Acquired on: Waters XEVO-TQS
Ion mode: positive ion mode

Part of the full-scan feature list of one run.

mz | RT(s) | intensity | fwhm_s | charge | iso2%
96.148 | 644 | 2.3e6 | 23 | - | -
149.208 | 644 | 2.1e6 | 8 | - | -
219.102 | 645 | 2.2e6 | 9 | - | -
177.178 | 645 | 1.9e6 | 10 | - | -
116.821 | 646 | 3.0e6 | 37 | - | -
554.168 | 646 | 2.5e6 | 9 | - | -
563.513 | 646 | 2.1e6 | 9 | - | -
122.646 | 646 | 2.1e6 | 5 | - | -
82.643 | 647 | 3.0e6 | 26 | - | -
180.762 | 647 | 2.4e6 | 48 | - | -
429.102 | 647 | 2.4e6 | 16 | - | -
280.226 | 647 | 2.2e6 | 10 | - | -
178.650 | 647 | 2.0e6 | 9 | - | -
428.846 | 648 | 3.0e6 | 15 | - | -
111.445 | 648 | 3.0e6 | 40 | - | -
181.275 | 648 | 2.5e6 | 15 | - | -
446.256 | 648 | 2.4e6 | 17 | - | -
426.990 | 648 | 2.1e6 | 12 | - | -
429.038 | 649 | 3.0e6 | 20 | - | -
164.889 | 649 | 2.8e6 | 24 | - | -
224.094 | 649 | 2.6e6 | 10 | - | -
109.973 | 649 | 2.5e6 | 17 | - | -
446.384 | 649 | 2.4e6 | 11 | - | -
133.143 | 649 | 2.3e6 | 19 | - | -
116.757 | 649 | 2.2e6 | 25 | - | -
56.080 | 650 | 3.7e6 | 166 | - | -
710.021 | 650 | 3.5e6 | 33 | - | -
164.633 | 650 | 3.3e6 | 31 | - | -
446.192 | 650 | 2.8e6 | 11 | - | -
426.862 | 650 | 2.7e6 | 14 | - | -
82.579 | 650 | 2.5e6 | 14 | - | -
446.064 | 650 | 2.4e6 | 16 | - | -
177.114 | 650 | 2.2e6 | 14 | - | -
428.782 | 650 | 1.9e6 | 9 | - | -
428.974 | 651 | 3.3e6 | 11 | - | -
428.654 | 651 | 2.9e6 | 8 | - | -
280.098 | 651 | 2.8e6 | 9 | - | -
133.079 | 651 | 2.6e6 | 34 | - | -
108.885 | 651 | 2.4e6 | 32 | - | -
323.942 | 651 | 2.1e6 | 25 | - | -
